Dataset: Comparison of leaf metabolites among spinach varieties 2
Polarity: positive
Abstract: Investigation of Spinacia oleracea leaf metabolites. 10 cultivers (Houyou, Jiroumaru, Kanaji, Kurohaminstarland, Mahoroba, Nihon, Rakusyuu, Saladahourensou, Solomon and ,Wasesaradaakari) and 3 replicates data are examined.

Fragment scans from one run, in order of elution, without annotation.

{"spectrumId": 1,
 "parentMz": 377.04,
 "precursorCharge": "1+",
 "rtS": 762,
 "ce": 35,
 "ms2": [[308.02, 32], [309.03, 100]]}

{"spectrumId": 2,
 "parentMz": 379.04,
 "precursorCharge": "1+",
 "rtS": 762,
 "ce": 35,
 "ms2": [[309.97, 32], [310.97, 100]]}

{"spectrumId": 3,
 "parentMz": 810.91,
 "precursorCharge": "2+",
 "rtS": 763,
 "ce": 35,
 "ms2": [[665.96, 11], [680.13, 51], [680.87, 6], [722.47, 12], [736.60, 100], [737.44, 7], [788.12, 17], [793.12, 7], [793.89, 4], [1065.46, 8], [1066.47, 5], [1164.57, 15], [1165.52, 9], [1221.53, 7]]}

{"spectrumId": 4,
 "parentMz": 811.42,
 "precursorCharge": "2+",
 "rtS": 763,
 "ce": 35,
 "ms2": [[666.15, 13], [680.18, 60], [681.05, 10], [722.78, 14], [736.31, 45], [737.02, 100], [788.00, 12], [788.77, 17], [793.20, 8], [793.98, 7], [1065.55, 6], [1164.47, 14], [1165.56, 15], [1222.55, 7]]}

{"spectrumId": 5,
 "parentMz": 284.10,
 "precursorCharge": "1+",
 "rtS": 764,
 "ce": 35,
 "ms2": [[152.02, 100]]}

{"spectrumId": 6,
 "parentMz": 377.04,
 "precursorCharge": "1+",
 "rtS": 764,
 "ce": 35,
 "ms2": [[307.97, 32], [308.97, 100]]}

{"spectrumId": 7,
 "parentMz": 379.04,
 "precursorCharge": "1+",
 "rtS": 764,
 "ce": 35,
 "ms2": [[310.02, 32], [311.01, 100]]}

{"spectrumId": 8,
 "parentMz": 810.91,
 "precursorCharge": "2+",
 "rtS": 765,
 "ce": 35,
 "ms2": [[666.11, 21], [679.83, 47], [680.53, 36], [722.71, 19], [727.78, 9], [736.34, 100], [737.01, 75], [788.13, 25], [793.23, 14], [1065.48, 11], [1164.62, 30], [1165.61, 13], [1221.61, 11], [1222.56, 7]]}

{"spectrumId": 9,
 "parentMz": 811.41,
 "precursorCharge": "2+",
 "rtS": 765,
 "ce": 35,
 "ms2": [[666.27, 14], [666.93, 7], [680.25, 50], [680.91, 16], [723.22, 9], [728.00, 8], [736.80, 100], [737.54, 29], [788.54, 28], [794.10, 7], [802.15, 8], [1164.48, 8], [1165.60, 22], [1222.53, 7]]}

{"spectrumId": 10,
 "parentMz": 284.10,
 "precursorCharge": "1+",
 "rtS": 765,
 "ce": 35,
 "ms2": [[152.00, 100]]}

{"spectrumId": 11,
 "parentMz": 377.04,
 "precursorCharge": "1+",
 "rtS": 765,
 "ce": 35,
 "ms2": [[307.99, 30], [308.94, 100]]}

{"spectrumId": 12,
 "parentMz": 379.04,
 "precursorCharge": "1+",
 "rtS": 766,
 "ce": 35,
 "ms2": [[310.14, 40], [311.02, 100]]}

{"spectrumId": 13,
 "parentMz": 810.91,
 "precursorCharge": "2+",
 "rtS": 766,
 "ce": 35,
 "ms2": [[665.83, 13], [666.61, 8], [680.08, 72], [680.95, 10], [722.64, 22], [736.41, 100], [737.02, 74], [788.16, 29], [801.59, 8], [1065.44, 13], [1066.55, 8], [1164.54, 30], [1165.55, 16], [1221.57, 12]]}

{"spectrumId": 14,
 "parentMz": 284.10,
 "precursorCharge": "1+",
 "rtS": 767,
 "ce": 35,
 "ms2": [[152.02, 100]]}

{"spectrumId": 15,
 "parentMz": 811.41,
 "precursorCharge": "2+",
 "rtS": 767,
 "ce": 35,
 "ms2": [[666.36, 13], [680.28, 44], [681.03, 10], [722.83, 12], [736.35, 19], [737.04, 100], [788.39, 19], [793.86, 5], [1065.34, 5], [1066.42, 6], [1164.54, 8], [1165.56, 17], [1166.65, 5], [1221.58, 5]]}

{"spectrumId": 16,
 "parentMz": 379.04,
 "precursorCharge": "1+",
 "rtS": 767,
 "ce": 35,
 "ms2": [[310.03, 35], [311.02, 100]]}

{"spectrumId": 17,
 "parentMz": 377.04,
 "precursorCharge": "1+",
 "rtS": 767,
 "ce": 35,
 "ms2": [[308.02, 28], [309.00, 100]]}

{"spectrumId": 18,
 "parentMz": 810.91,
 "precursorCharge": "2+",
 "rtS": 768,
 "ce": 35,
 "ms2": [[666.08, 11], [679.86, 33], [680.51, 21], [722.39, 6], [723.22, 4], [727.59, 4], [736.58, 100], [737.46, 10], [788.02, 19], [793.22, 8], [1065.42, 9], [1164.55, 17], [1165.59, 11], [1221.56, 6]]}

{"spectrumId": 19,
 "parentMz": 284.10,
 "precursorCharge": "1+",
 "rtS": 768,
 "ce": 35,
 "ms2": [[152.07, 100]]}

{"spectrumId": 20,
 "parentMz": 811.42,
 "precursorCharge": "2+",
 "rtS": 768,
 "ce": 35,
 "ms2": [[666.24, 11], [680.22, 55], [681.04, 21], [722.80, 10], [736.39, 16], [737.08, 100], [788.47, 19], [793.34, 6], [794.10, 6], [802.13, 7], [1066.55, 5], [1164.65, 11], [1165.56, 19], [1222.64, 8]]}

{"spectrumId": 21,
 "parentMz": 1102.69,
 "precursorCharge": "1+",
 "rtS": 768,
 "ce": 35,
 "ms2": [[485.33, 25], [486.26, 21], [607.32, 8], [608.25, 8], [647.38, 20], [648.30, 25], [665.28, 76], [666.28, 100], [892.48, 9], [893.41, 8], [971.46, 11], [1043.90, 7], [1044.54, 25], [1084.70, 39]]}

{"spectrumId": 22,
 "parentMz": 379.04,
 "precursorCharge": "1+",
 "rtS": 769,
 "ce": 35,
 "ms2": [[310.02, 35], [311.00, 100]]}

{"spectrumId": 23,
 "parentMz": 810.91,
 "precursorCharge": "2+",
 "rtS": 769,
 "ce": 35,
 "ms2": [[666.01, 10], [679.85, 34], [680.52, 16], [722.36, 10], [723.03, 7], [736.61, 100], [737.54, 9], [788.02, 11], [793.40, 8], [1065.48, 4], [1164.55, 12], [1165.62, 8], [1221.63, 7], [1222.66, 5]]}

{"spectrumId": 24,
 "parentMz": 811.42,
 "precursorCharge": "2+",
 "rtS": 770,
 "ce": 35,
 "ms2": [[666.12, 20], [680.24, 91], [722.71, 17], [736.29, 78], [737.04, 100], [788.19, 30], [793.28, 14], [793.97, 8], [801.71, 11], [1065.46, 11], [1164.58, 27], [1165.56, 17], [1221.60, 11], [1222.61, 8]]}

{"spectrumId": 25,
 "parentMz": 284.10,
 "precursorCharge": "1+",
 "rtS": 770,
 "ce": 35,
 "ms2": [[152.07, 100]]}

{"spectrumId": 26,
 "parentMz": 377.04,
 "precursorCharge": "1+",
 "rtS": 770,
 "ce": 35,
 "ms2": [[308.10, 34], [309.05, 100]]}

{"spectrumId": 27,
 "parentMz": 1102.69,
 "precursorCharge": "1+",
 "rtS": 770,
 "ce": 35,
 "ms2": [[485.37, 16], [486.45, 22], [608.42, 13], [647.47, 26], [648.29, 23], [665.29, 77], [666.29, 100], [835.22, 7], [891.47, 6], [892.38, 10], [893.46, 11], [989.30, 9], [1044.55, 25], [1084.46, 37]]}

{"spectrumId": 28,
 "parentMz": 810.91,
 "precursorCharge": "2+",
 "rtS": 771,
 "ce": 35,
 "ms2": [[666.06, 10], [680.09, 51], [680.99, 5], [722.62, 10], [736.56, 100], [737.49, 9], [788.05, 16], [793.55, 6], [994.37, 4], [1065.56, 7], [1164.48, 15], [1165.50, 9], [1221.59, 7], [1222.49, 4]]}

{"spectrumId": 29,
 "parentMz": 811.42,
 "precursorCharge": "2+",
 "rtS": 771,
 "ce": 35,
 "ms2": [[666.26, 12], [680.29, 47], [681.06, 11], [722.97, 18], [736.80, 100], [737.53, 27], [788.36, 17], [789.07, 8], [794.01, 6], [802.08, 5], [1066.50, 9], [1164.63, 11], [1165.60, 19], [1222.57, 9]]}

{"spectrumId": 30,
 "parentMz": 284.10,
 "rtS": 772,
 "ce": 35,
 "ms2": [[152.05, 100], [169.06, 2]]}

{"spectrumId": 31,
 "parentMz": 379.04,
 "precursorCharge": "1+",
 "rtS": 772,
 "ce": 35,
 "ms2": [[310.13, 39], [311.03, 100]]}

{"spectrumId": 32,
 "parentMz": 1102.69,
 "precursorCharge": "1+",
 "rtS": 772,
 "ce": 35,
 "ms2": [[485.40, 23], [486.41, 22], [607.26, 9], [608.20, 12], [647.27, 37], [648.30, 23], [665.23, 100], [666.30, 97], [746.46, 7], [892.52, 13], [989.63, 7], [1044.50, 21], [1083.54, 8], [1084.55, 45]]}

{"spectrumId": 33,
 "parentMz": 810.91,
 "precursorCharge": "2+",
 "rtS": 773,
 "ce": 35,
 "ms2": [[666.05, 16], [680.12, 83], [722.36, 9], [722.96, 10], [736.33, 98], [736.98, 100], [788.05, 29], [793.40, 17], [1065.48, 13], [1066.49, 8], [1164.55, 29], [1165.52, 16], [1221.56, 17], [1222.62, 8]]}

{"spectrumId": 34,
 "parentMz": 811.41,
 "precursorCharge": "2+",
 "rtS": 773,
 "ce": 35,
 "ms2": [[666.43, 15], [680.02, 17], [680.62, 52], [723.20, 13], [736.78, 100], [737.49, 32], [788.29, 18], [789.10, 11], [793.72, 10], [1066.54, 7], [1164.64, 12], [1165.61, 20], [1166.60, 6], [1222.64, 9]]}

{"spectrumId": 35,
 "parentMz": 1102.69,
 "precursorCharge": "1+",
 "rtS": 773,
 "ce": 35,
 "ms2": [[485.35, 25], [486.29, 17], [607.35, 23], [608.42, 11], [647.30, 26], [648.35, 27], [665.30, 95], [666.39, 100], [892.41, 15], [971.49, 9], [1043.65, 13], [1044.52, 33], [1083.57, 10], [1084.63, 45]]}

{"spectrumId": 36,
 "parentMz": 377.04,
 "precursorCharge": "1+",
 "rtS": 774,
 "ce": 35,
 "ms2": [[307.97, 33], [308.96, 100]]}

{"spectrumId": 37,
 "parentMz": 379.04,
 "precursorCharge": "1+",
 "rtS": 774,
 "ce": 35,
 "ms2": [[310.15, 44], [310.99, 100]]}

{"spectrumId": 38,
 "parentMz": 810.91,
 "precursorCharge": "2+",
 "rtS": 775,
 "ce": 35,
 "ms2": [[666.45, 9], [680.08, 84], [722.36, 14], [723.10, 11], [727.74, 8], [736.42, 100], [737.02, 78], [788.10, 26], [793.23, 10], [801.66, 9], [1065.48, 14], [1164.62, 30], [1165.59, 15], [1221.56, 11]]}

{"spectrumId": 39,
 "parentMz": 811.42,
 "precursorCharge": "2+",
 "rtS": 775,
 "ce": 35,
 "ms2": [[666.48, 19], [680.23, 52], [681.07, 18], [722.90, 8], [728.04, 7], [736.84, 100], [737.56, 30], [788.50, 18], [793.63, 12], [1066.51, 7], [1164.56, 10], [1165.50, 14], [1166.63, 7], [1222.59, 7]]}

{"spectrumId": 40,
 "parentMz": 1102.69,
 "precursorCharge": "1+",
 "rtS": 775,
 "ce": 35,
 "ms2": [[485.34, 16], [486.35, 20], [487.35, 6], [607.39, 10], [608.32, 7], [647.35, 26], [648.32, 31], [665.43, 100], [666.34, 79], [892.35, 12], [893.37, 8], [1043.51, 7], [1044.48, 30], [1084.72, 41]]}

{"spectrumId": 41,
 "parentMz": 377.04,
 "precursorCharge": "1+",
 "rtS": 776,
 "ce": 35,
 "ms2": [[307.99, 30], [308.98, 100]]}

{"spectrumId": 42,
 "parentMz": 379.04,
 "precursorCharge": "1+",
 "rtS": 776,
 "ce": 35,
 "ms2": [[309.98, 31], [310.96, 100]]}

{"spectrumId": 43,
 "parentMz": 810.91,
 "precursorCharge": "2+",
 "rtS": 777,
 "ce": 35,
 "ms2": [[665.80, 7], [666.44, 5], [680.09, 40], [680.93, 5], [722.65, 10], [736.58, 100], [737.50, 10], [788.09, 16], [793.18, 7], [801.68, 4], [1065.53, 6], [1164.54, 18], [1165.56, 11], [1221.58, 7]]}

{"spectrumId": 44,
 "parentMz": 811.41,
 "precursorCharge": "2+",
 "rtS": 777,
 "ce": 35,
 "ms2": [[666.17, 11], [680.15, 46], [680.98, 10], [722.72, 11], [736.69, 100], [737.52, 17], [788.14, 15], [793.25, 7], [794.10, 5], [801.78, 6], [1065.52, 6], [1164.47, 11], [1165.48, 12], [1166.59, 4]]}

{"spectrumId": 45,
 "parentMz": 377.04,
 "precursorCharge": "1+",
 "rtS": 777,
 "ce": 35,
 "ms2": [[308.00, 29], [309.00, 100]]}

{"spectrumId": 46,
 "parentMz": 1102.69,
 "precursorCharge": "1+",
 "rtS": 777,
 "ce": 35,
 "ms2": [[485.25, 16], [486.27, 14], [505.28, 7], [607.13, 9], [608.11, 9], [647.38, 16], [648.36, 27], [665.30, 72], [666.39, 100], [892.47, 12], [893.46, 9], [971.41, 7], [1044.47, 35], [1084.62, 42]]}

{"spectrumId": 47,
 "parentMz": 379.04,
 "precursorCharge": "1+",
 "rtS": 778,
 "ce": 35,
 "ms2": [[310.00, 30], [310.99, 100]]}

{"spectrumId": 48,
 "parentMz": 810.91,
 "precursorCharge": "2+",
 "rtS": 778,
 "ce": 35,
 "ms2": [[666.06, 20], [680.09, 79], [722.68, 23], [736.38, 100], [737.02, 82], [787.87, 16], [788.56, 19], [793.24, 13], [994.37, 7], [1065.54, 10], [1164.58, 22], [1165.52, 13], [1221.54, 11], [1222.48, 11]]}

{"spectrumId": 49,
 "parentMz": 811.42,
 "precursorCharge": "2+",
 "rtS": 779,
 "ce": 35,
 "ms2": [[666.12, 10], [679.82, 21], [680.53, 41], [722.56, 9], [723.23, 11], [736.69, 100], [737.54, 24], [788.23, 17], [793.27, 8], [794.09, 7], [1065.50, 7], [1164.56, 12], [1165.58, 14], [1221.60, 6]]}

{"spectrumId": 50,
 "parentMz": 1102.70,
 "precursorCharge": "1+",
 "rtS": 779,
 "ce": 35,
 "ms2": [[485.33, 17], [486.35, 15], [607.20, 7], [608.40, 7], [647.30, 28], [648.35, 25], [665.34, 100], [666.35, 84], [892.48, 12], [1043.42, 10], [1044.41, 27], [1074.40, 6], [1083.61, 10], [1084.56, 33]]}

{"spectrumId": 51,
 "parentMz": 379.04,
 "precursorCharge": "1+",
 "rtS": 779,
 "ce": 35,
 "ms2": [[309.97, 30], [310.96, 100]]}

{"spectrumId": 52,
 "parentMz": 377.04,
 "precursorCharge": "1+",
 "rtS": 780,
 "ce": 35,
 "ms2": [[308.03, 38], [308.97, 100]]}

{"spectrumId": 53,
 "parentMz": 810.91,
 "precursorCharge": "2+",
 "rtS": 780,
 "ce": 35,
 "ms2": [[666.08, 22], [679.80, 48], [680.48, 45], [722.69, 23], [736.32, 96], [736.98, 100], [787.89, 21], [788.58, 16], [793.27, 16], [1065.50, 16], [1164.48, 28], [1165.54, 20], [1221.62, 12], [1222.55, 8]]}

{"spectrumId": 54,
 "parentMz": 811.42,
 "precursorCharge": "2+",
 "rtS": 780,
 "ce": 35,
 "ms2": [[666.54, 12], [680.04, 24], [680.66, 32], [722.80, 12], [736.77, 100], [737.48, 20], [788.53, 22], [794.05, 5], [801.91, 7], [1066.53, 5], [1164.55, 10], [1165.52, 15], [1166.47, 6], [1222.64, 7]]}

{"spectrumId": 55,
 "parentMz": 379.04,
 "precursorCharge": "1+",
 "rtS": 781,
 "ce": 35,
 "ms2": [[310.05, 31], [311.01, 100]]}

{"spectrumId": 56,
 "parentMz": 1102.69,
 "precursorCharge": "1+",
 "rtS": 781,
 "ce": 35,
 "ms2": [[339.33, 10], [485.39, 17], [486.30, 20], [608.33, 10], [647.34, 30], [648.45, 27], [665.23, 68], [666.28, 100], [746.46, 8], [892.44, 18], [893.50, 9], [971.56, 9], [1044.45, 31], [1084.60, 50]]}

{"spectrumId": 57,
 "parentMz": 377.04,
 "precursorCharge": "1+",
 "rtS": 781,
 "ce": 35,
 "ms2": [[307.97, 28], [308.99, 100]]}

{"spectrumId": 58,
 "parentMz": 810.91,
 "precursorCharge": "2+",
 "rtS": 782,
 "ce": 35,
 "ms2": [[666.03, 14], [680.09, 51], [680.91, 4], [722.59, 12], [727.80, 5], [736.56, 100], [737.46, 9], [787.85, 7], [788.52, 13], [793.30, 8], [1065.53, 9], [1164.52, 16], [1165.50, 9], [1221.56, 7]]}

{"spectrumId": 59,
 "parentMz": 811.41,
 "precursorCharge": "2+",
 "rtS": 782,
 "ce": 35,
 "ms2": [[666.23, 11], [680.18, 39], [680.94, 16], [722.84, 12], [736.72, 100], [737.42, 25], [788.62, 20], [793.62, 9], [801.81, 7], [1065.47, 6], [1066.58, 7], [1164.52, 10], [1165.54, 17], [1222.57, 7]]}

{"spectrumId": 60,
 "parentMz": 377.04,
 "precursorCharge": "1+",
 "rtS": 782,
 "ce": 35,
 "ms2": [[308.01, 33], [309.01, 100]]}

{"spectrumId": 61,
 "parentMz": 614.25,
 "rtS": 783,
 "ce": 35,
 "ms2": [[451.58, 50], [452.47, 32], [482.13, 22], [506.19, 29], [556.48, 36], [557.10, 31], [564.14, 23], [567.16, 73], [571.40, 40], [581.64, 31], [588.05, 32], [591.25, 41], [595.98, 100], [597.00, 46]]}

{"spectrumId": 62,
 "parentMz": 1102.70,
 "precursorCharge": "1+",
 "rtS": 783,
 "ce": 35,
 "ms2": [[339.23, 12], [485.34, 26], [486.35, 16], [487.10, 9], [647.21, 33], [648.24, 27], [665.30, 87], [666.23, 100], [892.39, 13], [893.33, 15], [971.35, 11], [1044.38, 26], [1083.56, 12], [1084.55, 34]]}

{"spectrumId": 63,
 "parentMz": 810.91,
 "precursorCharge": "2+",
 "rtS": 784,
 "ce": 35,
 "ms2": [[665.99, 18], [680.09, 67], [722.64, 21], [723.56, 8], [727.64, 9], [736.31, 100], [737.14, 83], [788.19, 32], [801.75, 9], [1065.51, 11], [1066.55, 8], [1164.54, 18], [1165.48, 13], [1221.49, 13]]}

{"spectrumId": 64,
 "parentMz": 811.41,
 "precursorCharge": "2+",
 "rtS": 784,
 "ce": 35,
 "ms2": [[666.22, 10], [666.95, 6], [680.28, 44], [681.05, 12], [722.75, 15], [727.78, 5], [736.80, 100], [737.61, 28], [788.38, 15], [793.61, 9], [1066.54, 7], [1164.54, 11], [1165.50, 14], [1222.72, 9]]}

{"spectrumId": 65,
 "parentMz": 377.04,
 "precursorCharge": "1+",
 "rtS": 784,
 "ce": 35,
 "ms2": [[307.91, 30], [308.91, 100]]}

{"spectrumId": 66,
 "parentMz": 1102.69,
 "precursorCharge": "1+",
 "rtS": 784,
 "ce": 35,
 "ms2": [[485.27, 14], [486.29, 19], [607.34, 8], [608.37, 10], [647.37, 24], [648.41, 30], [665.21, 75], [666.34, 100], [892.33, 12], [893.27, 11], [971.38, 9], [1044.39, 22], [1083.95, 10], [1084.72, 35]]}

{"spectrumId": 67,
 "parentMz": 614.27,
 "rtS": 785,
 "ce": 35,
 "ms2": [[399.33, 70], [415.49, 64], [451.92, 64], [463.32, 61], [531.13, 64], [536.34, 82], [549.36, 74], [550.23, 56], [558.47, 68], [566.59, 81], [576.57, 94], [591.37, 53], [596.30, 100], [597.02, 91]]}

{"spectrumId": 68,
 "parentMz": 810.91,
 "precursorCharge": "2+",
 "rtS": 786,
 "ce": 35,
 "ms2": [[666.08, 20], [680.11, 100], [722.69, 26], [727.84, 8], [736.36, 98], [737.11, 87], [787.84, 12], [788.54, 19], [793.18, 14], [994.41, 9], [1065.43, 11], [1164.52, 30], [1165.57, 16], [1221.57, 14]]}

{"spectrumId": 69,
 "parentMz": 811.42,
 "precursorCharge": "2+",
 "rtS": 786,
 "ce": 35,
 "ms2": [[666.16, 9], [666.96, 6], [680.36, 58], [723.09, 13], [736.73, 100], [737.48, 31], [788.36, 18], [789.08, 8], [793.72, 9], [802.01, 6], [1066.46, 5], [1164.54, 10], [1165.58, 20], [1222.63, 6]]}

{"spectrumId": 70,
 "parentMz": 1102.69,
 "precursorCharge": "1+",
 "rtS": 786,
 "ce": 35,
 "ms2": [[339.16, 10], [485.40, 11], [486.32, 18], [607.51, 11], [647.27, 31], [648.27, 30], [665.27, 100], [666.38, 96], [892.43, 15], [893.41, 10], [971.52, 10], [1044.38, 29], [1083.67, 14], [1084.62, 42]]}

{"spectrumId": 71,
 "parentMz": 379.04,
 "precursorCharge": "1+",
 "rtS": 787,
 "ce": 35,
 "ms2": [[310.15, 42], [311.01, 100]]}

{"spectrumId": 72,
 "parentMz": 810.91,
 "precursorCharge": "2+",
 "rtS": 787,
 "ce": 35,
 "ms2": [[666.08, 29], [680.08, 95], [722.69, 24], [727.92, 13], [736.29, 99], [737.00, 100], [787.86, 19], [788.50, 11], [793.21, 16], [801.67, 9], [1065.49, 14], [1164.51, 29], [1165.49, 19], [1221.58, 14]]}

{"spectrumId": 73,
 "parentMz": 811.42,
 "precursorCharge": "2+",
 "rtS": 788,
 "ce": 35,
 "ms2": [[666.18, 14], [679.86, 18], [680.58, 37], [722.73, 15], [736.65, 100], [737.48, 23], [788.21, 19], [793.24, 7], [801.64, 6], [1065.51, 6], [1164.54, 13], [1165.60, 12], [1221.58, 6], [1222.68, 6]]}

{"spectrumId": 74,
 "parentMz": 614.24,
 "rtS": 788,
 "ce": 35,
 "ms2": [[355.17, 25], [399.21, 48], [448.33, 23], [450.12, 52], [452.12, 74], [485.16, 26], [525.01, 24], [531.13, 41], [557.06, 54], [558.22, 100], [566.98, 45], [581.56, 30], [582.45, 40], [596.22, 43]]}

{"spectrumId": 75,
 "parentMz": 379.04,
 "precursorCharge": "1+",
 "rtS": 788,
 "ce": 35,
 "ms2": [[310.12, 38], [311.05, 100]]}

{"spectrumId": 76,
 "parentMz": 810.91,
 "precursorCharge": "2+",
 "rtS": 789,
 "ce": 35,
 "ms2": [[666.07, 15], [679.86, 28], [680.55, 29], [723.18, 6], [736.57, 100], [737.49, 13], [787.84, 10], [788.65, 10], [793.14, 10], [794.05, 6], [1065.47, 9], [1164.54, 18], [1165.49, 11], [1221.63, 8]]}

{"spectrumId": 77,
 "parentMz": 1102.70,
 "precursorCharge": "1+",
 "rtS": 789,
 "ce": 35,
 "ms2": [[485.30, 17], [486.27, 19], [607.36, 9], [608.40, 8], [620.27, 7], [647.41, 20], [648.43, 29], [665.35, 75], [666.31, 100], [892.39, 9], [893.44, 8], [1044.49, 22], [1083.93, 8], [1084.71, 47]]}

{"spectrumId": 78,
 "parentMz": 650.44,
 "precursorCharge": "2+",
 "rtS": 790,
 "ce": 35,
 "ms2": [[199.24, 16], [356.15, 2], [399.70, 2], [460.15, 2], [462.40, 2], [571.08, 2], [579.45, 9], [581.21, 6], [605.50, 6], [632.11, 6], [641.08, 2], [906.84, 3], [1083.65, 1], [1101.39, 100]]}

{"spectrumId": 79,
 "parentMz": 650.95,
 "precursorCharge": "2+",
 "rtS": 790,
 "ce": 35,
 "ms2": [[199.30, 22], [618.23, 1], [1002.08, 1], [1043.62, 1], [1083.88, 2], [1101.39, 100], [1102.49, 19]]}

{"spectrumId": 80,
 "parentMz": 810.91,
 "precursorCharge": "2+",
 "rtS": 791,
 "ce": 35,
 "ms2": [[665.91, 6], [666.65, 7], [679.83, 25], [680.50, 21], [722.40, 6], [723.15, 7], [736.60, 100], [737.40, 10], [788.10, 19], [793.21, 7], [1065.46, 8], [1164.50, 13], [1165.52, 9], [1221.45, 6]]}

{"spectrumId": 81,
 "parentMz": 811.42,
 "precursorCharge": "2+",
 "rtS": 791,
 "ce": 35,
 "ms2": [[666.09, 20], [679.91, 41], [680.55, 44], [722.67, 17], [736.30, 86], [737.03, 100], [788.20, 30], [793.24, 11], [794.04, 8], [801.73, 12], [1065.53, 12], [1164.60, 25], [1165.56, 16], [1221.58, 9]]}

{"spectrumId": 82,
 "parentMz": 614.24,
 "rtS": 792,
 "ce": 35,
 "ms2": [[355.08, 27], [399.37, 51], [439.22, 20], [449.39, 37], [452.36, 27], [474.94, 19], [485.35, 47], [525.43, 26], [567.42, 49], [569.01, 44], [581.39, 15], [596.68, 100], [597.31, 23], [604.67, 25]]}

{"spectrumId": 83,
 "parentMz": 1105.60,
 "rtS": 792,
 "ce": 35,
 "ms2": [[340.11, 36], [486.33, 45], [487.44, 50], [512.55, 43], [589.48, 30], [609.37, 24], [649.01, 31], [665.60, 40], [667.18, 38], [878.68, 28], [1047.43, 74], [1077.38, 51], [1084.69, 37], [1087.19, 100]]}

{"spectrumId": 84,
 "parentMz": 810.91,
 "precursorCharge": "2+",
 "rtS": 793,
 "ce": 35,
 "ms2": [[666.07, 24], [680.07, 79], [680.92, 9], [722.67, 19], [736.38, 100], [737.01, 81], [788.14, 34], [793.59, 14], [801.64, 9], [1065.45, 13], [1066.47, 10], [1164.54, 29], [1165.56, 15], [1221.65, 14]]}

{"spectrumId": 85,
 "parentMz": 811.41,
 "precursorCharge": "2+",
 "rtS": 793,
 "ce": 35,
 "ms2": [[666.56, 18], [680.28, 62], [680.99, 23], [723.01, 19], [728.17, 9], [736.78, 100], [737.47, 51], [788.30, 27], [789.08, 10], [793.57, 13], [1066.47, 8], [1164.67, 11], [1165.57, 20], [1222.61, 10]]}

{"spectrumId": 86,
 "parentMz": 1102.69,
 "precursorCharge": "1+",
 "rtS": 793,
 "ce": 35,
 "ms2": [[485.33, 20], [486.23, 23], [607.31, 9], [608.32, 10], [647.24, 27], [648.28, 27], [665.26, 97], [666.34, 100], [892.41, 17], [893.40, 13], [989.33, 7], [1044.42, 28], [1083.72, 9], [1084.70, 41]]}

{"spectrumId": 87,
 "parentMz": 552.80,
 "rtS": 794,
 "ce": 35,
 "ms2": [[210.23, 23], [324.37, 34], [325.19, 16], [426.06, 30], [466.10, 55], [473.65, 37], [481.27, 20], [489.19, 42], [494.97, 14], [520.02, 42], [534.09, 26], [541.66, 100], [542.51, 14], [543.33, 19]]}

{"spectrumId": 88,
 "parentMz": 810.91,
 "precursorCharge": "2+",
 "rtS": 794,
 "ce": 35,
 "ms2": [[666.11, 21], [680.13, 84], [681.02, 9], [722.62, 20], [736.40, 100], [737.01, 75], [788.08, 34], [793.19, 12], [793.94, 8], [1065.49, 9], [1164.55, 28], [1165.54, 14], [1221.45, 9], [1222.39, 7]]}

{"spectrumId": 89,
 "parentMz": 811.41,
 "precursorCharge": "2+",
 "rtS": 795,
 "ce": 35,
 "ms2": [[666.45, 13], [680.22, 49], [680.97, 14], [722.86, 13], [736.76, 100], [737.53, 34], [788.29, 20], [788.99, 7], [793.84, 10], [802.19, 8], [1066.61, 8], [1164.56, 12], [1165.52, 20], [1166.62, 10]]}

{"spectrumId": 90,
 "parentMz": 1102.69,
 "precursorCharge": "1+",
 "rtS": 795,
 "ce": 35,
 "ms2": [[485.39, 22], [486.28, 19], [487.36, 7], [607.28, 11], [608.41, 8], [647.24, 15], [648.27, 28], [665.31, 77], [666.34, 100], [892.40, 9], [893.39, 11], [971.44, 7], [1044.49, 29], [1084.50, 37]]}

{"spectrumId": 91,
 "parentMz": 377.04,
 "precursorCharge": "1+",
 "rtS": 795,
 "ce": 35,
 "ms2": [[307.98, 33], [309.00, 100], [331.21, 2]]}
